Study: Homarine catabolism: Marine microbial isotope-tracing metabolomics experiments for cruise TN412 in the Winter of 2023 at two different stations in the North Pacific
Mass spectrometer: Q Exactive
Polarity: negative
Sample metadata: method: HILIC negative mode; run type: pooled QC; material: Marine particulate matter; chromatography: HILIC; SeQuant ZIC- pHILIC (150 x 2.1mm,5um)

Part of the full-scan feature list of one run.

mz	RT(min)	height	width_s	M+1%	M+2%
82.953	0.08	1.1e7	3	-	-
83.024	0.08	6.0e6	5	-	-
68.013	0.08	5.3e6	3	-	-
94.980	0.08	4.0e6	4	-	-
122.035	0.08	2.2e6	5	-	-
98.024	0.08	2.1e6	3	-	-
107.035	0.08	2.0e6	4	-	-
136.051	0.08	1.7e6	6	-	-
75.008	0.08	1.4e6	3	-	-
96.008	0.08	1.3e6	3	-	-
108.020	0.08	1.2e6	4	-	-
145.051	0.08	8.8e5	5	-	-
72.992	0.08	8.3e5	5	-	-
140.046	0.08	7.1e5	3	-	-
138.030	0.08	6.2e5	5	-	-
94.029	0.08	4.9e5	3	-	-
84.019	0.08	3.2e5	8	-	-
112.039	0.08	2.9e5	4	-	-
228.070	0.08	2.9e5	4	-	-
154.062	0.08	2.7e5	3	-	-
112.985	0.08	2.7e5	5	-	-
76.987	0.10	2.6e7	4	-	-
86.024	0.10	3.1e6	4	-	-
94.992	0.10	3.0e6	4	-	-
96.959	0.10	2.0e6	4	-	-
74.024	0.10	1.4e6	4	-	-
131.035	0.10	5.6e5	5	-	-
72.008	0.10	4.4e5	4	-	-
134.894	0.10	3.1e5	4	-	-
157.051	0.10	3.0e5	6	-	-
100.039	0.10	2.7e5	6	-	-
99.925	0.10	2.7e5	5	-	-
73.016	0.11	1.4e7	3	-	-
88.039	0.13	2.3e7	3	-	-
116.928	0.13	3.4e6	5	-	-
135.944	0.13	3.0e6	5	-	-
85.028	0.13	6.9e5	6	-	-
182.931	0.13	6.0e5	15	-	-
146.965	0.13	5.2e5	11	-	-
61.987	0.14	5.7e7	7	0	1
66.009	0.14	2.9e6	7	-	-
116.959	0.14	2.0e6	26	-	-
101.982	0.14	2.0e6	6	-	-
220.887	0.14	1.6e6	18	3	-
85.998	0.14	1.3e6	8	-	-
138.941	0.14	1.1e6	12	-	-
72.969	0.14	7.1e5	9	-	-
80.964	0.14	5.9e5	17	-	-
198.905	0.14	4.8e5	11	-	-
260.880	0.14	4.7e5	16	-	-
82.040	0.14	4.2e5	4	-	-
342.826	0.14	3.5e5	11	-	-
236.861	0.16	8.3e5	8	-	-
160.949	0.16	7.2e5	35	-	-
95.985	0.21	5.7e5	18	-	-
106.040	0.22	2.1e6	4	-	-
61.001	0.30	3.7e5	13	-	-
139.975	0.38	5.4e5	54	-	-
138.941	0.40	4.2e5	36	-	-
95.985	0.51	4.3e5	46	-	-
116.928	0.64	8.9e5	75	-	-
106.040	0.65	1.6e6	8	-	-
109.040	0.65	3.2e5	8	-	-
83.024	0.79	8.4e5	8	-	-
106.040	0.87	2.0e6	4	-	-
107.035	0.87	3.2e5	4	-	-
106.040	1.04	1.6e6	4	-	-
109.040	1.04	3.2e5	5	-	-
65.013	1.04	2.6e5	4	-	-
107.035	1.04	2.6e5	5	-	-
82.040	1.04	2.5e5	4	-	-
85.998	1.07	4.7e5	66	-	-
106.040	1.15	2.0e6	6	5	-
109.040	1.15	3.3e5	6	-	-
91.029	1.15	2.5e5	6	-	-
82.040	1.15	2.5e5	6	-	-
107.035	1.17	4.1e5	5	-	-
116.959	1.18	5.2e5	26	-	-
298.943	1.34	5.8e5	8	-	-
106.040	1.38	1.2e6	9	-	-
61.987	1.46	4.3e6	14	-	-
61.001	1.48	4.4e5	49	-	-
293.176	1.48	4.0e5	13	20	-
199.170	1.52	3.2e5	10	-	-
116.928	1.56	6.4e5	7	-	-
223.020	1.59	7.4e5	7	7	-
162.982	1.59	3.2e5	5	-	-
61.001	1.63	3.1e5	10	-	-
171.138	1.65	3.5e5	10	14	-
61.987	1.66	4.0e6	5	-	-
209.095	1.66	5.2e5	7	9	-
449.203	1.66	3.0e5	10	19	-
61.987	1.71	4.0e6	5	-	-
157.123	1.71	1.7e6	7	10	-
106.040	1.71	1.2e6	8	-	-
116.959	1.79	3.4e5	38	-	-
159.084	1.82	8.0e5	9	9	-
319.140	1.82	3.1e5	8	20	-
61.987	1.83	3.9e6	17	-	-
143.107	1.83	5.6e5	7	8	-
158.911	1.97	6.9e5	7	-	-
160.911	1.97	6.6e5	6	-	-
106.040	1.97	5.6e5	15	-	-
129.091	2.02	2.7e5	6	-	-
207.012	2.03	1.2e6	6	11	3
116.928	2.03	6.2e5	17	-	-
185.027	2.03	3.8e5	7	9	-
242.176	2.05	5.7e5	8	13	-
61.987	2.08	3.7e6	7	-	-
91.021	2.23	4.3e6	5	2	4
61.987	2.23	3.6e6	7	-	-
74.990	2.23	4.7e5	6	-	-
149.060	2.23	3.8e5	6	-	-
115.075	2.25	1.1e6	5	6	-
171.011	2.26	8.1e5	5	6	6
106.040	2.28	3.7e5	5	-	-
135.044	2.29	5.5e5	4	-	-
237.124	2.31	5.3e5	15	14	-
61.987	2.34	3.4e6	13	-	-
116.927	2.35	7.1e5	5	-	-
116.927	2.41	5.8e5	15	-	-
107.035	2.41	2.8e5	5	-	-
75.008	2.52	7.3e5	9	-	-
91.029	2.60	2.8e5	12	-	-
106.040	2.61	1.9e6	4	6	-
83.024	2.61	5.6e5	10	-	-
109.040	2.61	3.9e5	6	-	-
116.927	2.66	5.2e5	5	-	-
75.008	2.67	3.9e5	47	-	-
61.987	2.69	3.5e6	15	-	-
116.927	2.77	4.8e5	9	-	-
61.987	2.83	3.5e6	6	-	-
83.024	2.95	3.5e5	12	-	-
106.040	2.97	1.2e6	5	-	-
61.987	3.01	3.3e6	7	-	-
337.906	3.01	3.8e5	38	-	-
61.001	3.09	4.3e5	21	-	-
61.987	3.12	3.8e6	6	-	-
94.979	3.21	9.4e5	135	-	-
121.029	3.23	3.2e5	37	-	-
61.987	3.32	3.5e6	11	-	-
255.233	3.33	5.8e5	438	-	-
61.987	3.40	3.4e6	5	-	-
83.024	3.41	4.1e5	6	-	-
109.040	3.41	2.9e5	6	-	-
107.035	3.41	2.5e5	8	-	-
61.987	3.44	3.3e6	4	-	-
106.040	3.47	1.6e6	4	7	-
61.987	3.55	3.4e6	6	-	-
106.040	3.64	7.2e5	4	-	-
61.987	3.66	3.5e6	8	-	-
106.040	3.71	6.3e5	4	-	-
83.024	3.71	3.0e5	4	-	-
116.928	3.77	3.9e5	16	-	-
61.987	3.78	3.6e6	10	-	-
106.040	3.81	6.9e5	4	-	-
106.040	3.92	8.1e5	3	-	-
61.987	3.95	3.6e6	15	-	-
116.928	4.01	3.7e5	128	-	-
106.040	4.08	8.3e5	4	-	-
83.024	4.12	3.2e5	6	-	-
87.044	4.14	3.0e5	161	-	-
106.040	4.21	1.2e6	4	-	-
61.987	4.35	3.7e6	15	-	-
137.035	4.46	2.9e5	27	-	-
61.987	4.54	3.6e6	7	-	-
106.040	4.61	3.8e5	4	-	-
61.987	4.70	3.5e6	9	-	-
106.040	4.80	3.3e5	4	-	-
61.987	4.81	3.8e6	7	-	-
82.953	4.83	5.5e5	17	-	-
61.987	4.90	3.7e6	5	-	-
106.040	4.95	3.3e5	7	-	-
61.001	5.29	3.0e5	6	-	-
61.987	5.30	4.0e6	26	-	-
134.046	5.32	3.5e5	26	-	-
93.000	5.36	2.9e5	14	-	-
61.987	5.45	3.8e6	8	-	-
283.265	5.50	4.3e5	413	-	-
61.987	5.55	4.2e6	12	-	-
107.035	5.75	3.0e5	4	-	-
106.040	5.76	1.4e6	3	6	-
83.024	5.76	3.6e5	4	-	-
109.040	5.76	2.7e5	5	-	-
61.987	5.78	4.2e6	10	-	-
126.904	5.90	1.7e6	12	-	-
146.965	6.11	9.5e5	18	-	-
63.991	6.13	2.9e5	15	-	-
61.987	6.14	3.7e7	15	-	-
61.001	6.14	4.5e5	39	-	-
106.040	6.22	1.4e6	5	-	-
83.024	6.22	4.5e5	9	-	-
109.040	6.22	2.5e5	5	-	-
80.964	6.51	4.8e5	40	-	-
61.987	6.55	4.9e6	7	-	-
61.987	6.62	4.8e6	13	-	-
71.013	6.62	3.1e5	30	-	-
106.040	6.69	6.4e5	4	-	-
61.987	6.82	4.5e6	4	-	-
61.987	6.89	4.6e6	6	-	-
106.040	6.92	4.8e5	4	-	-
106.040	7.01	5.9e5	4	-	-
87.044	7.02	2.6e5	149	-	-
106.040	7.10	6.8e5	6	-	-
61.987	7.32	4.5e6	22	-	-
89.023	7.35	3.1e6	27	3	7
106.040	7.38	1.2e6	4	4	-
83.024	7.38	4.0e5	6	-	-
109.040	7.38	2.7e5	4	-	-
61.987	7.39	4.6e6	9	-	-
106.040	7.53	5.1e5	4	-	-
106.040	7.62	6.2e5	4	-	-
106.040	7.72	1.3e6	4	-	-
109.040	7.72	2.5e5	4	-	-
106.040	7.81	1.8e6	14	6	-
132.056	7.81	2.5e5	5	-	-
83.024	7.82	3.1e5	7	-	-
135.944	7.93	4.3e5	66	-	-
107.035	7.93	3.9e5	8	-	-
109.040	7.93	2.8e5	6	-	-
91.029	7.93	2.7e5	15	-	-
61.987	8.01	3.8e6	17	-	-
88.987	8.04	2.9e5	121	-	-
166.054	8.10	2.2e6	538	-	-
61.001	8.14	2.8e5	9	-	-
61.987	8.30	5.8e6	7	-	-
100.985	8.30	2.5e5	4	-	-
83.024	8.33	4.7e5	4	-	-
107.035	8.33	4.5e5	13	-	-
109.040	8.33	3.6e5	4	-	-
106.040	8.39	1.9e6	10	-	-
91.029	8.39	2.6e5	12	-	-
132.056	8.39	2.5e5	6	-	-
83.024	8.40	6.1e5	5	-	-
61.987	8.51	3.5e6	10	-	-
128.034	8.51	1.7e6	15	7	-
124.990	8.62	7.9e5	20	-	-
88.987	8.85	2.7e5	56	-	-
83.024	8.88	3.5e5	4	-	-
109.040	8.90	2.5e5	6	-	-
106.040	8.91	1.1e6	6	7	-
107.035	8.94	2.6e5	11	-	-
61.987	9.04	2.2e6	8	-	-
150.041	9.04	5.1e5	12	10	-
106.040	9.05	9.0e5	6	-	-
75.008	9.13	5.3e5	15	-	-
61.987	9.17	2.1e6	8	-	-
248.973	9.25	3.9e7	38	2	-
61.987	9.25	2.5e6	5	-	-
80.964	9.25	7.2e5	22	-	-
106.040	9.30	1.6e6	4	-	-
107.035	9.30	3.3e5	4	-	-
172.957	9.33	3.6e5	53	-	-
94.980	9.34	2.5e6	392	-	-
76.969	9.34	3.6e5	356	-	-
106.040	9.37	7.8e5	6	-	-
106.040	9.43	2.0e6	3	5	-
83.024	9.43	5.6e5	4	-	-
109.040	9.43	4.5e5	4	-	-
107.035	9.43	4.3e5	4	-	-
91.029	9.43	3.1e5	5	-	-
151.025	9.46	2.8e5	8	-	-
184.822	9.66	9.8e5	26	-	-
160.842	9.66	7.1e5	20	-	-
265.922	9.66	3.7e5	12	-	-
178.844	9.68	6.3e5	26	-	-
198.799	9.68	2.9e5	26	-	-
61.001	9.69	5.4e5	51	-	-
180.842	9.72	6.0e5	27	-	-
78.918	9.74	4.0e7	19	-	-
142.916	9.74	4.2e6	20	2	-
106.040	9.74	1.3e6	5	-	-
83.024	9.74	4.5e5	7	-	-
155.001	9.74	3.9e5	9	-	-
162.840	9.74	3.8e5	19	-	-
80.916	9.75	4.7e7	19	-	-
61.995	9.75	6.6e6	631	-	-
62.996	9.75	5.2e6	633	2	-
140.918	9.75	3.9e6	20	-	-
158.844	9.75	3.6e5	19	-	-
177.869	9.80	2.9e5	16	-	-
252.884	9.83	3.2e5	32	-	-
107.035	9.83	2.6e5	15	-	-
254.882	9.85	3.5e5	28	-	-
180.826	9.87	1.0e6	27	-	-
182.824	9.88	2.0e6	27	-	-
218.896	9.91	2.8e5	28	-	-
61.987	9.93	9.9e5	14	-	-
106.040	10.00	1.8e6	4	6	-
107.035	10.00	3.7e5	4	-	-
132.056	10.00	3.0e5	4	-	-
61.987	10.10	1.4e6	11	-	-
106.040	10.11	1.2e6	10	-	-
83.024	10.13	2.7e5	7	-	-
61.987	10.16	1.4e6	4	-	-
61.987	10.44	1.7e6	15	-	-
244.083	10.44	1.3e6	8	12	-
155.001	10.45	2.1e6	10	-	-
134.894	10.45	6.9e5	31	-	-
106.040	10.48	1.3e6	4	-	-
208.934	10.48	4.2e5	14	-	-
132.056	10.48	2.6e5	4	-	-
98.966	10.51	5.1e5	8	-	-
138.875	10.53	3.3e5	17	-	-
136.877	10.53	2.9e5	18	-	-
92.927	10.54	1.7e6	22	-	-
94.924	10.58	1.2e6	14	-	-
144.869	10.58	3.5e5	25	-	-
106.040	10.59	9.3e5	4	-	-
246.057	10.59	4.7e5	32	-	-
146.866	10.64	3.3e5	22	-	-
61.987	10.65	1.8e7	4	-	-
255.233	10.65	9.5e5	4	17	-
283.265	10.65	3.5e5	4	-	-
157.123	10.65	3.3e5	4	-	-
106.040	10.73	1.1e6	3	-	-
106.040	10.81	1.3e6	11	-	-
61.987	10.84	1.0e6	7	-	-
61.987	10.97	1.5e6	8	-	-
106.040	11.00	3.7e5	6	-	-
135.029	11.12	3.2e5	9	-	-
106.040	11.14	6.3e5	4	-	-
245.043	11.15	3.2e5	9	6	-
140.975	11.28	3.4e5	14	-	-
184.007	11.28	3.4e5	26	8	-
61.987	11.30	7.3e6	19	-	-
70.945	11.30	1.4e6	15	-	-
72.942	11.30	1.3e6	14	-	-
142.972	11.30	3.1e5	13	-	-
74.939	11.30	3.0e5	11	-	-
195.976	11.30	2.7e5	14	-	-
96.969	11.38	4.9e6	37	1	41
88.003	11.38	3.1e5	13	-	-
144.869	11.39	5.5e5	4	-	-
146.866	11.39	5.3e5	4	-	-
92.927	11.41	2.1e6	4	-	-
94.924	11.41	1.4e6	4	-	-
128.891	11.41	5.6e5	5	13	106
132.885	11.41	2.6e5	4	-	-
96.921	11.41	2.6e5	4	-	-
134.894	11.42	5.5e5	7	-	-
208.934	11.42	4.8e5	5	-	-
129.018	11.42	3.2e5	9	-	-
80.916	11.42	2.8e5	26	-	-
215.033	11.42	2.8e5	4	-	-
61.987	11.52	2.4e6	6	-	-
106.040	11.52	5.3e5	4	-	-
90.970	11.58	4.2e5	24	-	-
166.054	11.60	6.3e5	80	9	-
115.003	11.63	1.2e6	10	6	-
71.013	11.63	4.4e5	10	-	-
61.987	11.69	2.4e6	8	-	-
94.980	11.71	9.5e6	16	-	-
172.957	11.71	4.6e6	12	-	-
154.947	11.71	2.0e6	12	-	-
76.969	11.71	1.3e6	16	-	-
208.934	11.71	6.5e5	12	-	-
232.925	11.71	6.4e5	9	-	-
95.979	11.71	4.9e5	16	-	-
173.957	11.71	4.8e5	11	18	-
174.954	11.71	3.5e5	12	-	-
96.976	11.71	3.5e5	13	-	-
194.940	11.71	3.5e5	12	-	-
95.975	11.71	3.1e5	13	-	-
210.932	11.71	2.6e5	12	-	-
61.987	11.74	2.1e6	15	-	-
116.928	11.80	3.8e5	24	-	-
124.006	11.83	1.2e6	11	3	3
106.040	11.85	2.7e5	3	-	-
90.970	11.87	4.2e5	7	-	-
128.032	11.90	1.2e6	11	-	-
106.040	11.94	5.8e5	4	-	-
289.055	12.08	3.2e5	12	-	-
267.073	12.10	4.0e6	11	11	-
145.061	12.11	5.4e5	14	6	-
121.028	12.11	4.7e5	6	-	-
61.987	12.16	1.9e6	13	-	-
106.040	12.21	9.6e5	4	-	-
83.024	12.21	2.7e5	4	-	-
341.109	12.22	6.9e5	11	16	-
121.029	12.27	7.2e5	12	7	-
165.019	12.28	1.8e6	18	9	-
106.040	12.35	7.0e5	4	-	-
61.001	12.38	2.9e5	6	-	-
61.987	12.39	1.5e6	7	-	-
116.928	12.41	4.2e5	37	-	-
90.970	12.42	5.1e5	35	-	-
106.040	12.50	6.5e5	5	-	-
61.987	12.53	1.5e6	9	-	-
104.034	12.58	4.7e5	12	-	-
61.987	12.61	3.1e6	3	-	-
78.918	12.61	3.6e5	5	-	-
100.985	12.61	3.6e5	4	-	-
249.977	12.61	3.6e5	159	-	-
80.916	12.61	3.6e5	4	-	-
61.987	12.69	1.6e6	5	-	-
61.987	12.77	1.8e6	5	-	-
146.045	12.80	6.3e6	9	7	2
102.055	12.80	8.4e5	8	8	-
152.059	12.80	8.1e5	10	-	-
